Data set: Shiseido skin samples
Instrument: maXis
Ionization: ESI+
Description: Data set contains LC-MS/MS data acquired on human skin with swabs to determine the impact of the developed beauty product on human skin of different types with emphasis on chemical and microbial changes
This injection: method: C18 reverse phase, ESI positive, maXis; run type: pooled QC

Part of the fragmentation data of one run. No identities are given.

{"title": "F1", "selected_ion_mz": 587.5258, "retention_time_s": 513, "m_z": [107.0850, 109.0377, 196.8719, 263.1667, 284.8042, 417.8590, 418.9510, 442.7328, 477.7940, 483.3762, 521.3805, 548.8812, 581.7834, 585.7081], "intensity": [54, 65, 100, 54, 37, 76, 45, 88, 41, 43, 41, 79, 50, 56]}

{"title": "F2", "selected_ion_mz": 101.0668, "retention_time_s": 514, "m_z": [100.1152, 101.0696, 101.1144, 101.2516], "intensity": [11, 100, 9, 4]}

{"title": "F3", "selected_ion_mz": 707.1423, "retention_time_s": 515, "m_z": [87.0388, 167.0507, 184.8859, 191.1047, 224.0614, 297.0781, 299.0614, 341.0164, 357.0673, 361.7621, 371.1100, 373.0934, 383.7721, 427.1980, 431.0804, 431.1569, 446.2894, 566.5176], "intensity": [60, 51, 44, 45, 42, 44, 43, 49, 49, 43, 99, 100, 46, 47, 64, 45, 49, 47]}

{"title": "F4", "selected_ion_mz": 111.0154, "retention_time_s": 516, "m_z": [99.5171, 101.3495, 108.5184, 109.5115], "intensity": [39, 4, 100, 26]}

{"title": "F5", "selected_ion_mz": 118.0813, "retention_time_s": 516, "m_z": [118.0013, 118.0832, 118.1038, 118.2218, 118.3336], "intensity": [16, 100, 28, 14, 7]}

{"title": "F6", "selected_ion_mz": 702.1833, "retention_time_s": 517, "m_z": [150.0407, 167.0570, 184.8856, 225.0537, 266.9952, 283.0388, 299.0700, 308.9103, 319.2120, 329.2351, 355.0653, 357.0526, 371.1003, 373.2718, 375.1371, 376.7958, 429.0911, 445.1185], "intensity": [40, 44, 73, 34, 47, 32, 38, 32, 44, 34, 71, 32, 100, 45, 41, 40, 43, 51]}

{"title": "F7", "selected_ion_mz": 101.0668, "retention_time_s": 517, "m_z": [98.9931], "intensity": [100]}

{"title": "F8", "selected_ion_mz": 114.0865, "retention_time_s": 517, "m_z": [114.0269, 114.0912, 114.1255], "intensity": [15, 100, 20]}

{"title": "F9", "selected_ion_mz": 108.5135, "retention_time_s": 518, "m_z": [108.0533], "intensity": [100]}

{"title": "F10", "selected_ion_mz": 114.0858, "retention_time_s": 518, "m_z": [86.0589, 102.0109, 114.0889], "intensity": [15, 14, 100]}

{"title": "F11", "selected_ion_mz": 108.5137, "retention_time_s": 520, "m_z": [96.0087], "intensity": [100]}

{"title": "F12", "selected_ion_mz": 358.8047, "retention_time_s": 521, "m_z": [117.9615, 162.9069, 163.0769, 182.8897, 188.9082, 190.9015, 191.9070, 193.0513, 208.9174, 209.9121, 211.0778, 313.2579, 333.9641, 335.8243, 337.8131, 357.1869, 357.2177, 357.2441], "intensity": [4, 4, 8, 5, 4, 100, 8, 4, 18, 6, 5, 4, 4, 5, 4, 7, 7, 12]}

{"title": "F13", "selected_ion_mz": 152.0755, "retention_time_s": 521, "m_z": [100.9548, 110.0706, 124.0856, 125.0887, 133.0806], "intensity": [100, 100, 94, 87, 68]}

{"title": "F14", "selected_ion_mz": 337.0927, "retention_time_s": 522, "m_z": [156.9913, 158.9645, 272.9478, 295.3033, 335.2605], "intensity": [22, 72, 22, 17, 100]}

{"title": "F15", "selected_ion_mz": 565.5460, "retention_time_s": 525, "m_z": [260.1100, 281.2932, 282.2773, 283.2787, 298.0215, 299.3048, 300.3007, 309.3254, 309.7461, 310.3096, 311.3126, 312.3173, 327.3378, 329.3424, 394.7916, 397.1995, 401.7551, 563.3841], "intensity": [4, 14, 100, 13, 4, 12, 7, 13, 4, 76, 31, 6, 30, 4, 5, 4, 5, 4]}

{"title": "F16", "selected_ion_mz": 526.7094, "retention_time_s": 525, "m_z": [180.9191, 184.0032, 184.8794, 185.0433, 190.9037, 208.9106, 209.9227, 210.9155, 226.9348, 291.8367, 357.8387, 484.6716, 485.9890, 487.3917, 489.0981, 507.4199, 525.0869], "intensity": [35, 31, 6, 22, 100, 61, 26, 28, 27, 39, 21, 19, 27, 20, 24, 33, 17]}

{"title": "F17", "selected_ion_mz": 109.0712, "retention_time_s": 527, "m_z": [95.5118], "intensity": [100]}

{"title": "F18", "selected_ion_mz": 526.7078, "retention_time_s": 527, "m_z": [188.9135, 190.8993, 195.9644, 208.9104, 209.9101, 246.8324, 256.9241, 337.7998, 343.7808, 362.7459, 369.9379, 384.2090, 459.1407], "intensity": [19, 100, 4, 54, 23, 15, 20, 9, 18, 15, 20, 13, 26]}

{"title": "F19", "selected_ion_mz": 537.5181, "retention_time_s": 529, "m_z": [195.1327, 232.0766, 251.0188, 253.0478, 273.0720, 281.2916, 282.2765, 282.8244, 283.2853, 299.3046, 300.3020, 309.1027, 317.0891, 365.1786, 391.3997, 424.8051, 467.1140, 499.2830], "intensity": [6, 5, 4, 6, 5, 27, 100, 4, 14, 30, 3, 8, 4, 7, 4, 3, 5, 7]}

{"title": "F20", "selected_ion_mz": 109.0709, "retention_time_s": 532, "m_z": [109.0495, 109.0759], "intensity": [21, 100]}

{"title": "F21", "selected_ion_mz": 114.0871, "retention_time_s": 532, "m_z": [113.0576, 114.0282, 114.0658, 114.0899], "intensity": [11, 9, 22, 100]}

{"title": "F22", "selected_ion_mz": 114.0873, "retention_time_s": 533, "m_z": [86.0571, 111.5095, 114.0901], "intensity": [13, 15, 100]}

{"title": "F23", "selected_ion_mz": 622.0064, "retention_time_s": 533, "m_z": [165.0198, 190.9017, 241.9976, 279.9893, 284.8130, 309.9460, 351.9640, 352.9978, 445.7917, 454.7526, 457.9813, 477.0023, 477.9860, 540.0035, 541.0123, 558.0175, 560.5225, 561.5598], "intensity": [54, 39, 98, 46, 46, 45, 38, 46, 62, 46, 60, 43, 34, 100, 36, 54, 44, 72]}

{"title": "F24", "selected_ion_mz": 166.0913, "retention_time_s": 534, "m_z": [124.0839, 138.0712], "intensity": [100, 19]}

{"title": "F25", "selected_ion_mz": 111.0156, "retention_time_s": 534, "m_z": [99.5083], "intensity": [100]}

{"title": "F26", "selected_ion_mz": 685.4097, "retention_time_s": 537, "m_z": [157.0795, 169.0267, 190.8996, 242.8432, 308.8306, 359.6911, 390.7598, 404.7514, 416.7608, 458.7370, 458.8258, 459.7444, 460.7458, 517.8314, 525.3024, 559.5182, 643.1641, 683.7057], "intensity": [25, 28, 100, 30, 32, 36, 37, 23, 23, 23, 33, 25, 23, 27, 26, 22, 28, 31]}

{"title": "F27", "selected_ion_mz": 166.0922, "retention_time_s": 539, "m_z": [107.0569, 124.0849, 125.0590], "intensity": [13, 100, 20]}

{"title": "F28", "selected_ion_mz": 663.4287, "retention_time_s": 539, "m_z": [258.8914, 282.8170, 327.0822, 331.0499, 383.1306, 434.3846, 439.1980, 440.2140, 495.2682, 496.2715, 501.3832, 528.8533, 551.3227, 552.3191, 607.3843, 608.3885, 608.5361, 660.9827], "intensity": [17, 14, 32, 16, 11, 13, 10, 12, 100, 14, 10, 10, 26, 22, 31, 15, 12, 11]}

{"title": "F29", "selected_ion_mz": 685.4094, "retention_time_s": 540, "m_z": [117.0868, 175.1289, 181.8723, 190.9002, 208.9135, 258.9055, 355.0629, 368.0418, 381.1006, 382.8783, 441.1791, 458.7371, 466.1890, 469.3161, 496.2642, 500.7861, 592.2608, 665.4597], "intensity": [24, 18, 24, 100, 24, 20, 24, 18, 21, 18, 16, 46, 19, 19, 27, 16, 25, 17]}

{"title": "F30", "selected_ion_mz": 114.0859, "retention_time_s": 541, "m_z": [114.0668, 114.0906], "intensity": [20, 100]}

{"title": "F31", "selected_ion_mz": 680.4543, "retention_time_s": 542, "m_z": [177.1137, 190.8954, 268.8441, 308.1085, 344.7881, 370.1431, 383.1392, 390.7551, 439.2156, 456.9533, 495.2667, 496.2769, 551.3289, 552.3452, 607.3885, 608.3890, 663.4540, 664.4550], "intensity": [13, 22, 14, 14, 15, 13, 27, 13, 16, 13, 58, 14, 47, 17, 42, 13, 100, 51]}

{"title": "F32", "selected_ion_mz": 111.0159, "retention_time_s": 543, "m_z": [100.0068, 100.5086, 108.5166], "intensity": [41, 38, 100]}

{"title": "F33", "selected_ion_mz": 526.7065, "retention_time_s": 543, "m_z": [149.9499, 172.8556, 183.9775, 186.8826, 190.9006, 208.8884, 208.9120, 209.9196, 342.9169, 357.8652, 436.2581, 468.0846, 469.0506, 503.6992], "intensity": [4, 4, 11, 19, 100, 13, 38, 16, 4, 17, 16, 13, 8, 6]}

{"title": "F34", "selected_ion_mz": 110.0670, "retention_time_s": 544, "m_z": [99.5108, 100.5101, 108.5147, 110.0694], "intensity": [64, 23, 26, 100]}

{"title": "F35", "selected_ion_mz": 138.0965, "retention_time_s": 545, "m_z": [96.0808, 122.0876, 138.0994], "intensity": [25, 14, 100]}

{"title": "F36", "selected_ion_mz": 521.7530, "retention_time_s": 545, "m_z": [188.9058, 190.9015, 191.9032, 208.9140, 255.1646, 265.9713, 290.8256, 296.8638, 308.8420, 309.8448, 312.9012, 351.1678, 352.3513, 353.0688, 355.1342, 359.8634, 360.8112, 456.7382], "intensity": [15, 100, 13, 36, 15, 13, 18, 10, 17, 21, 20, 11, 15, 9, 12, 8, 9, 12]}

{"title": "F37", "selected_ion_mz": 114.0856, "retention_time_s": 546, "m_z": [113.0678, 114.0653, 114.0898], "intensity": [9, 19, 100]}

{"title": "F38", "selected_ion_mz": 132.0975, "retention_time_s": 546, "m_z": [86.0951, 101.0075, 102.9538, 115.9694, 132.0997], "intensity": [30, 25, 10, 21, 100]}

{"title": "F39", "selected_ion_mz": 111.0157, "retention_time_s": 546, "m_z": [98.9683, 106.0151], "intensity": [69, 100]}

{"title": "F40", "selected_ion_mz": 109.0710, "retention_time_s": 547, "m_z": [99.5661, 109.0746], "intensity": [14, 100]}

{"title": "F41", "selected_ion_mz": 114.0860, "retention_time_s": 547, "m_z": [111.5149], "intensity": [100]}

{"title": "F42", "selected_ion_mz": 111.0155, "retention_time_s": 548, "m_z": [97.0081, 100.0128, 101.0086], "intensity": [99, 83, 100]}

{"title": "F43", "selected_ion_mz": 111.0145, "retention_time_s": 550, "m_z": [100.0123], "intensity": [100]}

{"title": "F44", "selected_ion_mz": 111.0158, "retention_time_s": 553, "m_z": [100.0156], "intensity": [100]}

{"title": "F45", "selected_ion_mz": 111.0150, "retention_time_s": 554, "m_z": [90.5059, 99.5103, 99.6458, 100.5074, 108.5181, 109.5142], "intensity": [43, 100, 25, 79, 87, 67]}

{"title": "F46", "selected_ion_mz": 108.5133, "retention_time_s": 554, "m_z": [82.1590, 86.3469, 98.5112, 108.5155], "intensity": [16, 16, 87, 100]}

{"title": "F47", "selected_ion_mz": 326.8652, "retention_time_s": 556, "m_z": [90.9767, 158.9633, 210.8782, 220.8630, 232.9059, 241.8728, 263.9001, 264.8898, 267.1311, 267.1876, 279.9084, 280.9428, 283.1320, 303.9169, 325.1516], "intensity": [18, 100, 13, 11, 12, 13, 14, 12, 15, 22, 9, 18, 15, 9, 10]}

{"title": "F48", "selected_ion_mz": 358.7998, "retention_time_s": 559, "m_z": [132.9847, 190.8956, 191.9010, 208.9129, 313.1934, 357.2234], "intensity": [44, 26, 100, 99, 32, 45]}

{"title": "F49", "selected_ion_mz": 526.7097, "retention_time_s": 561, "m_z": [190.9007, 193.0609, 208.9134, 217.0895, 299.1588, 314.8962, 335.8613, 337.1169, 357.1414, 359.9918, 444.8772, 481.7438], "intensity": [100, 8, 26, 18, 16, 12, 4, 16, 9, 12, 11, 10]}

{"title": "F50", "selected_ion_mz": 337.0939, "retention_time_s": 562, "m_z": [180.9172, 190.9010, 198.8607, 211.1199, 290.1108, 321.3531, 335.1870, 335.2207], "intensity": [71, 61, 55, 45, 46, 72, 9, 100]}

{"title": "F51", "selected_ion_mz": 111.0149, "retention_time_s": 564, "m_z": [82.0626, 100.0144, 109.0183], "intensity": [95, 77, 100]}

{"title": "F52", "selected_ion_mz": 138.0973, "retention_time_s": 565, "m_z": [137.0671, 137.1080, 138.0691, 138.1015], "intensity": [40, 37, 3, 100]}

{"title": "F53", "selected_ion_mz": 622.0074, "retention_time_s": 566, "m_z": [150.9561, 157.0842, 243.9387, 272.9338, 274.9258, 317.8431, 331.9651, 353.9496, 372.9514, 415.9600, 437.0307, 455.9950, 476.0044, 522.7524, 529.2723, 540.0074, 559.0038, 602.2131], "intensity": [30, 33, 45, 44, 33, 60, 65, 44, 48, 42, 60, 54, 48, 25, 52, 100, 37, 43]}

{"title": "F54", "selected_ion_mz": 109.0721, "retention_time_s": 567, "m_z": [101.4010, 101.9870, 109.0759], "intensity": [9, 8, 100]}

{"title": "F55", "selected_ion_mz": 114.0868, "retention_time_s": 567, "m_z": [114.0637, 114.0891], "intensity": [34, 100]}

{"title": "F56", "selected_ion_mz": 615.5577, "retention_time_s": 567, "m_z": [140.0651, 182.0974, 216.0650, 277.1422, 281.2145, 326.9750, 347.8320, 384.7830, 460.1179, 525.7195, 540.8798, 559.5577, 566.5588, 568.7877, 598.9646, 610.6155, 612.4801], "intensity": [100, 42, 53, 71, 42, 12, 12, 41, 55, 63, 58, 50, 43, 29, 26, 23, 59]}

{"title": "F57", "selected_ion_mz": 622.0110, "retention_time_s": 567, "m_z": [232.9165, 246.9206, 285.9534, 287.9593, 294.9336, 302.8254, 304.9674, 331.9608, 332.9648, 357.1453, 406.8244, 413.9730, 426.7523, 488.9561, 558.0220, 561.1197, 568.6575, 619.4248], "intensity": [16, 34, 37, 100, 25, 28, 23, 36, 41, 32, 29, 35, 38, 31, 33, 22, 19, 47]}

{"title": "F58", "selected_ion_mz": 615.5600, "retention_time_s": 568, "m_z": [186.9520, 190.9056, 248.1412, 275.8733, 276.8816, 289.9604, 313.8739, 332.8428, 393.2364, 475.8352, 498.6925, 530.6345, 547.4798, 568.7023, 572.7266, 576.0565, 607.4216, 614.0027], "intensity": [69, 79, 75, 100, 49, 100, 19, 62, 21, 80, 51, 56, 80, 66, 67, 61, 44, 28]}

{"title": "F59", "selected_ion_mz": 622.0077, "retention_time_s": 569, "m_z": [176.0678, 182.2032, 228.8812, 230.1107, 231.2267, 239.8244, 268.9792, 284.8030, 292.9174, 370.7953, 418.7717, 439.7951, 453.8612, 457.3650, 459.3946, 478.0002, 582.9890, 619.4390], "intensity": [83, 15, 38, 35, 15, 40, 96, 33, 56, 48, 52, 100, 61, 43, 15, 48, 50, 50]}

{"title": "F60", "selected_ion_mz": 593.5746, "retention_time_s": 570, "m_z": [241.0428, 248.0998, 252.2288, 254.9739, 259.1258, 288.9855, 309.3229, 310.3116, 311.3227, 327.3325, 327.3696, 328.3370, 328.3700, 338.8312, 366.8562, 399.2465, 547.8252, 550.8779], "intensity": [11, 9, 6, 9, 11, 12, 15, 100, 15, 15, 11, 7, 11, 8, 14, 11, 11, 10]}

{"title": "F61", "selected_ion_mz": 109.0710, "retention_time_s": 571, "m_z": [83.0589, 90.9445], "intensity": [82, 100]}

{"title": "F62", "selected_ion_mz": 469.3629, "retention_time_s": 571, "m_z": [133.9859, 167.1803, 190.8971, 222.9082, 276.8711, 286.8475, 287.1684, 288.1728, 302.1223, 305.1851, 400.2492, 404.9694, 409.1064, 412.7743, 451.4489, 467.3694, 467.4078], "intensity": [81, 16, 100, 64, 74, 68, 33, 61, 61, 21, 24, 91, 36, 15, 69, 77, 32]}

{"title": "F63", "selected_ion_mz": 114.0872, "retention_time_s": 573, "m_z": [95.0480, 114.0904], "intensity": [26, 100]}

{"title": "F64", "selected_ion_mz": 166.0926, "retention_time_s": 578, "m_z": [125.0761, 151.0859, 166.0949], "intensity": [22, 8, 100]}

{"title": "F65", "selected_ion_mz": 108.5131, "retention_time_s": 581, "m_z": [108.0807], "intensity": [100]}

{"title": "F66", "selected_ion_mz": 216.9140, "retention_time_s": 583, "m_z": [80.9479, 90.8254, 177.6558], "intensity": [100, 8, 8]}

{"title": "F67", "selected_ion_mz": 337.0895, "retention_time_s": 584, "m_z": [211.0333, 280.1925, 295.1288, 303.7896], "intensity": [70, 100, 87, 24]}

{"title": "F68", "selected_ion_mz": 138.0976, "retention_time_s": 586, "m_z": [80.9443, 138.1001], "intensity": [13, 100]}

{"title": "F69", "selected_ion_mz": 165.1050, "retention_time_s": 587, "m_z": [124.0952, 125.0695, 125.0877, 136.9730, 147.0914], "intensity": [100, 76, 75, 26, 81]}

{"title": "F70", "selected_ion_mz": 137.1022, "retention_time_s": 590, "m_z": [97.0735, 110.0403, 137.1055], "intensity": [44, 36, 100]}

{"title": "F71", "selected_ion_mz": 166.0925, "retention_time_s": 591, "m_z": [107.9028, 109.0632, 124.0812, 125.0785, 148.0866, 150.0642, 150.1133, 166.0960], "intensity": [4, 10, 22, 10, 25, 12, 17, 100]}

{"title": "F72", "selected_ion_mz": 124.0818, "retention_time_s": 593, "m_z": [83.0595], "intensity": [100]}

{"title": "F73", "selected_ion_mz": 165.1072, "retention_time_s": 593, "m_z": [124.0883, 125.0845, 148.0833], "intensity": [57, 65, 100]}

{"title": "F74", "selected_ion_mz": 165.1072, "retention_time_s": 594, "m_z": [118.9553, 123.1147, 124.0808, 148.0843, 149.0819], "intensity": [66, 54, 100, 65, 32]}
